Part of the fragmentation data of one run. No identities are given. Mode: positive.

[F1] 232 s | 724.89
| mass/charge | Int. % |
| :--- | :--- |
| 127.09 | 60 |
| 143.09 | 48 |
| 211.18 | 66 |
| 286.14 | 63 |
| 343.17 | 50 |
| 343.20 | 50 |
| 354.20 | 49 |
| 428.25 | 50 |
| 496.76 | 94 |
| 497.26 | 100 |
| 559.29 | 53 |
| 612.29 | 83 |
| 691.82 | 54 |
| 692.88 | 52 |

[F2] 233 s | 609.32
| mass/charge | Int. % |
| :--- | :--- |
| 155.09 | 26 |
| 171.31 | 24 |
| 188.10 | 24 |
| 286.09 | 25 |
| 353.22 | 26 |
| 362.22 | 38 |
| 371.58 | 27 |
| 377.20 | 23 |
| 388.67 | 26 |
| 398.16 | 31 |
| 429.27 | 24 |
| 470.21 | 25 |
| 607.35 | 67 |
| 609.32 | 100 |

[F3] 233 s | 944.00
| mass/charge | Int. % |
| :--- | :--- |
| 171.08 | 32 |
| 189.09 | 38 |
| 229.16 | 34 |
| 337.63 | 43 |
| 346.51 | 43 |
| 380.12 | 36 |
| 386.47 | 39 |
| 655.85 | 33 |
| 724.16 | 49 |
| 759.40 | 41 |
| 776.37 | 33 |
| 900.95 | 51 |
| 940.38 | 33 |
| 944.00 | 100 |

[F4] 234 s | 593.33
| mass/charge | Int. % |
| :--- | :--- |
| 123.09 | 40 |
| 127.09 | 41 |
| 155.09 | 40 |
| 247.32 | 41 |
| 263.88 | 40 |
| 293.19 | 40 |
| 335.20 | 39 |
| 387.35 | 40 |
| 390.82 | 37 |
| 398.22 | 40 |
| 475.23 | 37 |
| 517.45 | 38 |
| 591.35 | 41 |
| 593.32 | 100 |

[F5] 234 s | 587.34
| mass/charge | Int. % |
| :--- | :--- |
| 130.11 | 30 |
| 154.09 | 48 |
| 169.11 | 40 |
| 187.11 | 55 |
| 201.12 | 100 |
| 201.15 | 32 |
| 217.03 | 31 |
| 219.14 | 33 |
| 239.09 | 35 |
| 385.24 | 47 |
| 387.23 | 58 |
| 428.92 | 34 |
| 507.21 | 32 |
| 525.46 | 32 |

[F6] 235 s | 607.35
| mass/charge | Int. % |
| :--- | :--- |
| 112.09 | 13 |
| 133.03 | 13 |
| 150.09 | 12 |
| 171.08 | 35 |
| 223.11 | 21 |
| 306.19 | 13 |
| 339.48 | 14 |
| 361.65 | 13 |
| 419.21 | 12 |
| 482.73 | 12 |
| 546.37 | 13 |
| 562.91 | 13 |
| 602.76 | 13 |
| 607.34 | 100 |

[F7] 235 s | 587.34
| mass/charge | Int. % |
| :--- | :--- |
| 101.04 | 46 |
| 165.10 | 86 |
| 167.12 | 47 |
| 168.10 | 100 |
| 178.10 | 48 |
| 201.12 | 67 |
| 267.13 | 57 |
| 283.12 | 78 |
| 334.88 | 49 |
| 385.25 | 87 |
| 401.23 | 62 |
| 477.47 | 49 |
| 550.72 | 51 |
| 585.36 | 56 |

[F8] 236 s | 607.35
| mass/charge | Int. % |
| :--- | :--- |
| 120.08 | 19 |
| 171.08 | 19 |
| 179.09 | 16 |
| 179.12 | 16 |
| 289.62 | 17 |
| 312.16 | 17 |
| 359.64 | 16 |
| 405.20 | 18 |
| 407.23 | 19 |
| 487.21 | 16 |
| 507.33 | 22 |
| 563.28 | 16 |
| 607.34 | 100 |
| 607.43 | 27 |

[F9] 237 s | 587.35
| mass/charge | Int. % |
| :--- | :--- |
| 100.04 | 20 |
| 102.09 | 25 |
| 154.09 | 31 |
| 165.10 | 50 |
| 166.08 | 18 |
| 168.10 | 31 |
| 168.12 | 18 |
| 169.10 | 35 |
| 183.11 | 20 |
| 184.10 | 22 |
| 187.11 | 100 |
| 201.12 | 69 |
| 386.25 | 19 |
| 401.24 | 28 |

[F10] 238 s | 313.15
| mass/charge | Int. % |
| :--- | :--- |
| 112.01 | 56 |
| 128.27 | 44 |
| 137.98 | 54 |
| 143.05 | 41 |
| 154.01 | 66 |
| 158.02 | 62 |
| 165.11 | 67 |
| 174.04 | 42 |
| 180.60 | 46 |
| 221.05 | 51 |
| 238.26 | 41 |
| 239.07 | 100 |
| 258.90 | 82 |
| 276.91 | 42 |

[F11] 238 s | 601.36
| mass/charge | Int. % |
| :--- | :--- |
| 49.76 | 24 |
| 85.53 | 22 |
| 112.08 | 22 |
| 138.10 | 25 |
| 143.08 | 21 |
| 165.11 | 46 |
| 201.12 | 100 |
| 313.16 | 27 |
| 381.23 | 24 |
| 401.24 | 49 |
| 402.25 | 21 |
| 450.91 | 23 |
| 533.27 | 22 |
| 599.80 | 22 |

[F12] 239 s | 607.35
| mass/charge | Int. % |
| :--- | :--- |
| 79.06 | 11 |
| 171.08 | 17 |
| 189.09 | 34 |
| 307.21 | 31 |
| 308.21 | 11 |
| 309.22 | 18 |
| 426.25 | 10 |
| 465.21 | 9 |
| 480.82 | 9 |
| 498.49 | 10 |
| 507.32 | 33 |
| 583.50 | 10 |
| 607.34 | 100 |
| 607.41 | 13 |

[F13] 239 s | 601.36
| mass/charge | Int. % |
| :--- | :--- |
| 53.41 | 22 |
| 100.04 | 24 |
| 122.09 | 21 |
| 154.10 | 30 |
| 165.10 | 41 |
| 166.09 | 30 |
| 168.10 | 37 |
| 183.11 | 60 |
| 201.12 | 100 |
| 283.13 | 29 |
| 386.70 | 22 |
| 401.24 | 50 |
| 557.15 | 20 |
| 601.35 | 36 |

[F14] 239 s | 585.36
| mass/charge | Int. % |
| :--- | :--- |
| 70.66 | 30 |
| 100.04 | 29 |
| 138.09 | 36 |
| 140.08 | 37 |
| 168.10 | 40 |
| 185.13 | 41 |
| 187.10 | 81 |
| 201.13 | 47 |
| 202.12 | 39 |
| 211.12 | 28 |
| 267.13 | 100 |
| 385.24 | 63 |
| 474.35 | 30 |
| 585.36 | 45 |

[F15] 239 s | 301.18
| mass/charge | Int. % |
| :--- | :--- |
| 54.36 | 34 |
| 76.50 | 27 |
| 100.04 | 27 |
| 102.09 | 100 |
| 112.04 | 61 |
| 138.09 | 27 |
| 154.09 | 55 |
| 171.08 | 33 |
| 188.06 | 30 |
| 194.91 | 27 |
| 201.12 | 33 |
| 243.90 | 27 |
| 250.98 | 28 |
| 266.90 | 28 |

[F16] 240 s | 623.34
| mass/charge | Int. % |
| :--- | :--- |
| 112.09 | 11 |
| 120.08 | 11 |
| 149.10 | 11 |
| 323.13 | 12 |
| 323.21 | 16 |
| 324.21 | 13 |
| 324.62 | 11 |
| 461.27 | 12 |
| 466.82 | 14 |
| 510.72 | 11 |
| 523.32 | 14 |
| 524.30 | 11 |
| 579.37 | 12 |
| 623.34 | 100 |

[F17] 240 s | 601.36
| mass/charge | Int. % |
| :--- | :--- |
| 100.04 | 24 |
| 102.09 | 55 |
| 112.04 | 26 |
| 154.09 | 54 |
| 165.10 | 29 |
| 168.10 | 29 |
| 183.11 | 70 |
| 184.10 | 21 |
| 201.12 | 100 |
| 202.13 | 30 |
| 283.13 | 32 |
| 401.23 | 56 |
| 402.23 | 22 |
| 601.35 | 34 |

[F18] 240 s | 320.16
| mass/charge | Int. % |
| :--- | :--- |
| 112.01 | 46 |
| 131.02 | 39 |
| 137.99 | 81 |
| 156.04 | 57 |
| 182.58 | 40 |
| 183.11 | 46 |
| 194.06 | 49 |
| 195.08 | 49 |
| 211.07 | 51 |
| 213.09 | 53 |
| 223.10 | 61 |
| 224.06 | 44 |
| 229.08 | 49 |
| 239.07 | 100 |

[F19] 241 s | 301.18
| mass/charge | Int. % |
| :--- | :--- |
| 77.55 | 23 |
| 84.18 | 23 |
| 100.04 | 100 |
| 102.09 | 89 |
| 137.11 | 24 |
| 142.07 | 27 |
| 144.11 | 23 |
| 147.09 | 22 |
| 156.10 | 31 |
| 165.10 | 20 |
| 183.52 | 25 |
| 184.10 | 29 |
| 201.12 | 38 |
| 243.90 | 23 |

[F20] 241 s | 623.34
| mass/charge | Int. % |
| :--- | :--- |
| 106.06 | 15 |
| 120.08 | 14 |
| 251.10 | 13 |
| 323.11 | 13 |
| 323.21 | 21 |
| 324.21 | 12 |
| 398.05 | 13 |
| 423.22 | 12 |
| 424.23 | 15 |
| 445.52 | 13 |
| 522.14 | 13 |
| 523.32 | 16 |
| 524.33 | 12 |
| 623.34 | 100 |

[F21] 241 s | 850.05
| mass/charge | Int. % |
| :--- | :--- |
| 163.64 | 33 |
| 181.52 | 28 |
| 343.60 | 25 |
| 436.25 | 26 |
| 451.97 | 26 |
| 466.23 | 31 |
| 471.99 | 26 |
| 527.29 | 25 |
| 675.99 | 46 |
| 732.82 | 27 |
| 791.37 | 33 |
| 806.41 | 30 |
| 807.82 | 26 |
| 808.00 | 100 |

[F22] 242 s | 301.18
| mass/charge | Int. % |
| :--- | :--- |
| 100.04 | 48 |
| 102.09 | 100 |
| 116.73 | 32 |
| 119.90 | 28 |
| 139.08 | 27 |
| 154.09 | 34 |
| 156.10 | 28 |
| 165.10 | 36 |
| 183.11 | 40 |
| 184.10 | 37 |
| 192.90 | 33 |
| 201.12 | 31 |
| 202.95 | 30 |
| 221.09 | 29 |

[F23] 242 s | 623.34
| mass/charge | Int. % |
| :--- | :--- |
| 123.00 | 8 |
| 123.09 | 10 |
| 182.07 | 11 |
| 279.12 | 7 |
| 316.68 | 9 |
| 323.20 | 8 |
| 367.49 | 7 |
| 381.26 | 7 |
| 408.22 | 10 |
| 423.22 | 13 |
| 498.80 | 7 |
| 520.21 | 7 |
| 523.32 | 19 |
| 623.34 | 100 |

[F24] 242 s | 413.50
| mass/charge | Int. % |
| :--- | :--- |
| 100.28 | 57 |
| 120.08 | 100 |
| 183.11 | 53 |
| 226.15 | 51 |
| 248.08 | 54 |
| 268.12 | 61 |
| 287.61 | 49 |
| 303.01 | 56 |
| 309.62 | 58 |
| 345.64 | 50 |
| 357.12 | 52 |
| 366.66 | 58 |
| 368.89 | 56 |
| 383.66 | 49 |

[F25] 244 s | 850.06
| mass/charge | Int. % |
| :--- | :--- |
| 155.08 | 72 |
| 173.09 | 46 |
| 219.17 | 50 |
| 244.13 | 52 |
| 261.11 | 48 |
| 344.61 | 55 |
| 461.45 | 46 |
| 565.48 | 46 |
| 675.99 | 66 |
| 677.04 | 47 |
| 700.97 | 52 |
| 769.36 | 47 |
| 807.99 | 100 |
| 808.08 | 66 |

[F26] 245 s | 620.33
| mass/charge | Int. % |
| :--- | :--- |
| 171.07 | 74 |
| 177.11 | 67 |
| 223.10 | 71 |
| 251.09 | 76 |
| 261.41 | 68 |
| 284.16 | 78 |
| 284.16 | 66 |
| 323.21 | 91 |
| 423.22 | 100 |
| 432.82 | 66 |
| 438.19 | 89 |
| 453.13 | 67 |
| 523.31 | 75 |
| 541.16 | 75 |

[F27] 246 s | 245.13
| mass/charge | Int. % |
| :--- | :--- |
| 84.42 | 43 |
| 111.53 | 41 |
| 120.08 | 65 |
| 137.92 | 47 |
| 139.01 | 69 |
| 141.02 | 52 |
| 153.07 | 100 |
| 187.94 | 49 |
| 195.91 | 44 |
| 212.92 | 44 |
| 221.93 | 41 |
| 230.94 | 47 |
| 239.93 | 48 |
| 243.40 | 50 |

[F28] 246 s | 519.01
| mass/charge | Int. % |
| :--- | :--- |
| 120.86 | 57 |
| 131.62 | 52 |
| 144.10 | 49 |
| 302.47 | 48 |
| 311.60 | 54 |
| 321.93 | 62 |
| 330.60 | 53 |
| 338.47 | 51 |
| 339.49 | 100 |
| 354.66 | 51 |
| 366.19 | 64 |
| 369.20 | 62 |
| 377.96 | 49 |
| 395.48 | 96 |

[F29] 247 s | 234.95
| mass/charge | Int. % |
| :--- | :--- |
| 137.91 | 52 |
| 150.06 | 46 |
| 150.92 | 43 |
| 155.91 | 54 |
| 160.92 | 45 |
| 171.93 | 53 |
| 180.93 | 49 |
| 182.94 | 54 |
| 198.91 | 72 |
| 198.93 | 49 |
| 208.93 | 44 |
| 216.94 | 100 |
| 217.92 | 44 |
| 234.95 | 57 |

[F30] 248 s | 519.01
| mass/charge | Int. % |
| :--- | :--- |
| 139.02 | 71 |
| 300.09 | 44 |
| 328.61 | 63 |
| 329.12 | 49 |
| 332.12 | 49 |
| 339.88 | 46 |
| 343.04 | 45 |
| 358.36 | 45 |
| 395.48 | 100 |
| 441.14 | 57 |
| 444.79 | 50 |
| 463.20 | 46 |
| 466.42 | 46 |
| 484.21 | 46 |

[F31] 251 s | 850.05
| mass/charge | Int. % |
| :--- | :--- |
| 175.99 | 26 |
| 367.21 | 30 |
| 372.07 | 25 |
| 431.94 | 25 |
| 437.28 | 26 |
| 523.94 | 30 |
| 546.28 | 26 |
| 602.74 | 27 |
| 643.27 | 27 |
| 782.25 | 29 |
| 790.82 | 32 |
| 804.88 | 26 |
| 808.01 | 100 |
| 809.00 | 40 |

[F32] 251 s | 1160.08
| mass/charge | Int. % |
| :--- | :--- |
| 101.11 | 20 |
| 108.88 | 16 |
| 121.39 | 15 |
| 135.73 | 14 |
| 185.16 | 16 |
| 225.22 | 14 |
| 239.08 | 100 |
| 240.09 | 24 |
| 368.08 | 14 |
| 441.23 | 16 |
| 804.29 | 16 |
| 818.69 | 14 |
| 881.60 | 16 |
| 900.57 | 16 |

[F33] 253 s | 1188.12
| mass/charge | Int. % |
| :--- | :--- |
| 115.81 | 17 |
| 135.00 | 19 |
| 195.96 | 27 |
| 251.92 | 17 |
| 267.11 | 100 |
| 268.11 | 28 |
| 269.13 | 19 |
| 454.20 | 23 |
| 566.28 | 20 |
| 625.29 | 17 |
| 662.49 | 25 |
| 944.00 | 41 |
| 944.07 | 19 |
| 976.55 | 25 |

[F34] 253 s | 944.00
| mass/charge | Int. % |
| :--- | :--- |
| 89.73 | 34 |
| 184.10 | 27 |
| 214.12 | 48 |
| 242.11 | 40 |
| 368.15 | 27 |
| 442.47 | 31 |
| 577.33 | 27 |
| 679.46 | 29 |
| 737.69 | 45 |
| 745.64 | 52 |
| 806.33 | 27 |
| 849.35 | 29 |
| 864.29 | 38 |
| 943.98 | 100 |

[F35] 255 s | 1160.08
| mass/charge | Int. % |
| :--- | :--- |
| 110.71 | 15 |
| 145.50 | 17 |
| 147.31 | 13 |
| 236.15 | 13 |
| 237.11 | 12 |
| 239.08 | 100 |
| 240.08 | 42 |
| 243.07 | 13 |
| 264.13 | 12 |
| 337.18 | 14 |
| 471.24 | 14 |
| 580.98 | 18 |
| 992.49 | 21 |
| 1040.96 | 13 |

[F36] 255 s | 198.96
| mass/charge | Int. % |
| :--- | :--- |
| 76.09 | 34 |
| 96.93 | 39 |
| 118.06 | 34 |
| 120.95 | 53 |
| 122.95 | 54 |
| 134.23 | 32 |
| 138.95 | 62 |
| 138.97 | 95 |
| 139.95 | 64 |
| 150.95 | 34 |
| 156.96 | 100 |
| 157.98 | 36 |
| 174.98 | 52 |
| 176.99 | 55 |

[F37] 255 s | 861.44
| mass/charge | Int. % |
| :--- | :--- |
| 153.42 | 68 |
| 173.09 | 58 |
| 254.15 | 92 |
| 267.12 | 61 |
| 313.16 | 61 |
| 334.31 | 68 |
| 337.18 | 75 |
| 412.22 | 61 |
| 631.73 | 62 |
| 636.82 | 61 |
| 745.60 | 76 |
| 787.88 | 75 |
| 831.91 | 61 |
| 861.45 | 100 |

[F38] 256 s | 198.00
| mass/charge | Int. % |
| :--- | :--- |
| 53.07 | 39 |
| 120.95 | 74 |
| 122.95 | 60 |
| 138.95 | 52 |
| 140.96 | 100 |
| 150.95 | 38 |
| 156.97 | 86 |
| 158.96 | 68 |
| 163.10 | 36 |
| 169.09 | 35 |
| 174.98 | 79 |
| 176.98 | 63 |
| 178.00 | 35 |
| 194.91 | 39 |

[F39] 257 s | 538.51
| mass/charge | Int. % |
| :--- | :--- |
| 53.26 | 43 |
| 109.07 | 34 |
| 160.41 | 33 |
| 185.73 | 44 |
| 321.47 | 36 |
| 330.47 | 40 |
| 339.50 | 43 |
| 352.77 | 39 |
| 368.47 | 42 |
| 386.49 | 100 |
| 408.38 | 35 |
| 410.31 | 36 |
| 430.83 | 34 |
| 445.82 | 36 |

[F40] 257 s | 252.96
| mass/charge | Int. % |
| :--- | :--- |
| 134.94 | 22 |
| 147.79 | 23 |
| 150.92 | 24 |
| 152.95 | 22 |
| 168.93 | 29 |
| 173.97 | 23 |
| 198.93 | 28 |
| 216.94 | 65 |
| 217.95 | 22 |
| 218.94 | 29 |
| 234.95 | 100 |
| 236.96 | 23 |
| 237.95 | 24 |
| 253.00 | 27 |

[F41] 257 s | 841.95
| mass/charge | Int. % |
| :--- | :--- |
| 45.09 | 39 |
| 171.08 | 69 |
| 217.10 | 35 |
| 266.12 | 40 |
| 287.13 | 37 |
| 337.18 | 65 |
| 338.18 | 45 |
| 366.20 | 37 |
| 382.61 | 39 |
| 394.19 | 37 |
| 422.21 | 100 |
| 566.81 | 39 |
| 574.81 | 36 |
| 645.42 | 47 |

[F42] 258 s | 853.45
| mass/charge | Int. % |
| :--- | :--- |
| 152.09 | 38 |
| 173.09 | 39 |
| 222.50 | 35 |
| 284.76 | 36 |
| 337.22 | 72 |
| 399.18 | 61 |
| 422.20 | 43 |
| 521.04 | 42 |
| 731.22 | 34 |
| 751.40 | 63 |
| 766.90 | 37 |
| 808.00 | 100 |
| 813.27 | 35 |
| 853.44 | 99 |

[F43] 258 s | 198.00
| mass/charge | Int. % |
| :--- | :--- |
| 50.43 | 21 |
| 116.94 | 23 |
| 116.97 | 22 |
| 120.95 | 22 |
| 122.96 | 23 |
| 138.62 | 18 |
| 138.95 | 44 |
| 140.96 | 43 |
| 156.97 | 100 |
| 158.97 | 41 |
| 163.99 | 24 |
| 174.98 | 52 |
| 175.97 | 19 |
| 176.98 | 20 |

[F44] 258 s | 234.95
| mass/charge | Int. % |
| :--- | :--- |
| 69.61 | 34 |
| 126.02 | 41 |
| 142.99 | 54 |
| 147.50 | 39 |
| 153.05 | 34 |
| 168.08 | 34 |
| 176.44 | 34 |
| 180.92 | 67 |
| 198.93 | 49 |
| 201.93 | 41 |
| 203.93 | 46 |
| 208.93 | 63 |
| 218.93 | 34 |
| 234.95 | 100 |

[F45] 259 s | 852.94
| mass/charge | Int. % |
| :--- | :--- |
| 95.69 | 35 |
| 143.09 | 34 |
| 174.09 | 33 |
| 426.19 | 30 |
| 441.24 | 31 |
| 484.62 | 30 |
| 494.28 | 38 |
| 564.72 | 35 |
| 692.64 | 34 |
| 730.19 | 40 |
| 734.00 | 37 |
| 805.41 | 30 |
| 808.02 | 68 |
| 852.93 | 100 |

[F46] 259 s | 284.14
| mass/charge | Int. % |
| :--- | :--- |
| 86.11 | 15 |
| 125.94 | 18 |
| 128.05 | 17 |
| 130.07 | 100 |
| 153.01 | 17 |
| 160.10 | 16 |
| 170.96 | 18 |
| 189.31 | 24 |
| 198.93 | 16 |
| 209.87 | 17 |
| 234.41 | 20 |
| 234.95 | 15 |
| 244.93 | 34 |
| 260.91 | 17 |

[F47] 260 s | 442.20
| mass/charge | Int. % |
| :--- | :--- |
| 126.03 | 60 |
| 130.51 | 33 |
| 166.05 | 46 |
| 177.07 | 32 |
| 185.09 | 44 |
| 186.09 | 34 |
| 213.11 | 49 |
| 241.07 | 47 |
| 273.00 | 32 |
| 290.56 | 36 |
| 333.49 | 38 |
| 337.12 | 33 |
| 339.14 | 100 |
| 340.38 | 33 |

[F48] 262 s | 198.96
| mass/charge | Int. % |
| :--- | :--- |
| 99.32 | 34 |
| 120.95 | 41 |
| 134.94 | 34 |
| 138.96 | 100 |
| 139.95 | 36 |
| 140.96 | 49 |
| 152.95 | 47 |
| 156.96 | 87 |
| 158.97 | 51 |
| 160.48 | 33 |
| 174.98 | 89 |
| 176.98 | 32 |
| 192.98 | 39 |
| 195.00 | 43 |

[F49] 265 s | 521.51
| mass/charge | Int. % |
| :--- | :--- |
| 201.84 | 66 |
| 229.95 | 77 |
| 259.94 | 71 |
| 264.86 | 66 |
| 321.93 | 61 |
| 330.48 | 78 |
| 339.49 | 71 |
| 340.13 | 100 |
| 360.59 | 66 |
| 373.29 | 65 |
| 377.11 | 71 |
| 394.18 | 71 |
| 397.35 | 85 |
| 442.48 | 61 |

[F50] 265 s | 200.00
| mass/charge | Int. % |
| :--- | :--- |
| 116.93 | 28 |
| 122.95 | 43 |
| 134.95 | 27 |
| 138.95 | 84 |
| 140.96 | 41 |
| 143.01 | 27 |
| 154.02 | 34 |
| 156.96 | 66 |
| 156.97 | 31 |
| 157.97 | 29 |
| 168.97 | 32 |
| 174.98 | 57 |
| 176.95 | 32 |
| 176.98 | 100 |

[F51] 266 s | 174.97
| mass/charge | Int. % |
| :--- | :--- |
| 62.44 | 28 |
| 72.47 | 20 |
| 106.96 | 25 |
| 120.95 | 26 |
| 122.96 | 20 |
| 124.97 | 30 |
| 125.99 | 30 |
| 133.98 | 31 |
| 138.95 | 37 |
| 139.97 | 21 |
| 142.99 | 26 |
| 151.00 | 22 |
| 158.14 | 21 |
| 174.97 | 100 |

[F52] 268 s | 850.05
| mass/charge | Int. % |
| :--- | :--- |
| 101.80 | 29 |
| 297.92 | 20 |
| 308.16 | 21 |
| 309.09 | 19 |
| 388.99 | 23 |
| 442.22 | 28 |
| 464.13 | 25 |
| 523.97 | 25 |
| 572.82 | 25 |
| 633.73 | 20 |
| 639.24 | 24 |
| 653.72 | 18 |
| 675.98 | 22 |
| 808.00 | 100 |

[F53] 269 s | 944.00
| mass/charge | Int. % |
| :--- | :--- |
| 188.10 | 15 |
| 203.10 | 20 |
| 415.18 | 17 |
| 436.27 | 15 |
| 469.33 | 16 |
| 566.28 | 19 |
| 595.23 | 15 |
| 715.73 | 19 |
| 754.43 | 15 |
| 782.63 | 18 |
| 858.90 | 22 |
| 943.88 | 19 |
| 943.99 | 100 |
| 944.12 | 16 |

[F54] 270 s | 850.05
| mass/charge | Int. % |
| :--- | :--- |
| 346.20 | 28 |
| 363.20 | 34 |
| 420.12 | 33 |
| 452.94 | 23 |
| 555.73 | 27 |
| 594.22 | 24 |
| 628.19 | 24 |
| 655.94 | 39 |
| 677.97 | 25 |
| 694.28 | 32 |
| 739.27 | 25 |
| 807.98 | 67 |
| 808.07 | 26 |
| 808.99 | 100 |

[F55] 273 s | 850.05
| mass/charge | Int. % |
| :--- | :--- |
| 129.51 | 27 |
| 156.08 | 23 |
| 175.05 | 31 |
| 471.97 | 33 |
| 524.00 | 24 |
| 545.67 | 40 |
| 558.68 | 31 |
| 619.68 | 36 |
| 634.08 | 31 |
| 635.96 | 23 |
| 643.71 | 23 |
| 675.97 | 38 |
| 808.00 | 100 |
| 809.01 | 57 |

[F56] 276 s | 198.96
| mass/charge | Int. % |
| :--- | :--- |
| 49.50 | 28 |
| 120.96 | 53 |
| 122.95 | 25 |
| 134.95 | 22 |
| 138.95 | 61 |
| 140.96 | 31 |
| 142.95 | 24 |
| 156.96 | 100 |
| 157.96 | 47 |
| 158.97 | 62 |
| 174.97 | 83 |
| 175.97 | 23 |
| 176.98 | 73 |
| 194.91 | 23 |

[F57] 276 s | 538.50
| mass/charge | Int. % |
| :--- | :--- |
| 54.23 | 46 |
| 127.08 | 45 |
| 155.99 | 44 |
| 208.47 | 46 |
| 225.00 | 54 |
| 273.47 | 47 |
| 329.48 | 46 |
| 339.48 | 100 |
| 365.20 | 46 |
| 368.46 | 72 |
| 400.34 | 59 |
| 404.83 | 54 |
| 433.48 | 45 |
| 465.25 | 45 |

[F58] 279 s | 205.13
| mass/charge | Int. % |
| :--- | :--- |
| 104.96 | 48 |
| 117.95 | 50 |
| 119.95 | 38 |
| 120.96 | 46 |
| 122.96 | 38 |
| 128.06 | 40 |
| 151.43 | 53 |
| 156.89 | 49 |
| 164.48 | 51 |
| 165.48 | 57 |
| 166.92 | 59 |
| 190.92 | 42 |
| 191.94 | 100 |
| 192.97 | 63 |

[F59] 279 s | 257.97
| mass/charge | Int. % |
| :--- | :--- |
| 135.90 | 48 |
| 158.93 | 47 |
| 175.02 | 43 |
| 198.00 | 44 |
| 198.92 | 49 |
| 200.93 | 71 |
| 216.93 | 44 |
| 218.93 | 44 |
| 223.94 | 57 |
| 231.93 | 58 |
| 234.94 | 100 |
| 238.41 | 54 |
| 254.91 | 60 |
| 254.97 | 47 |

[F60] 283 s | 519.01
| mass/charge | Int. % |
| :--- | :--- |
| 95.02 | 100 |
| 95.27 | 47 |
| 208.51 | 47 |
| 230.04 | 51 |
| 249.94 | 47 |
| 256.46 | 50 |
| 283.97 | 45 |
| 332.15 | 52 |
| 339.47 | 49 |
| 395.48 | 52 |
| 404.49 | 74 |
| 421.85 | 53 |
| 431.95 | 47 |
| 433.94 | 50 |

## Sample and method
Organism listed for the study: Actinomyces
Mass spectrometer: maXis
Study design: Fractions of extracts from 39 marine-derived actinomycete bacterial strains were analysed by LC-MS for natural product discovery. Solvent blanks are interspersed between samples. No experimental comparison is designed.
Data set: ICBG Stuffs Upload
Keywords: proteomics
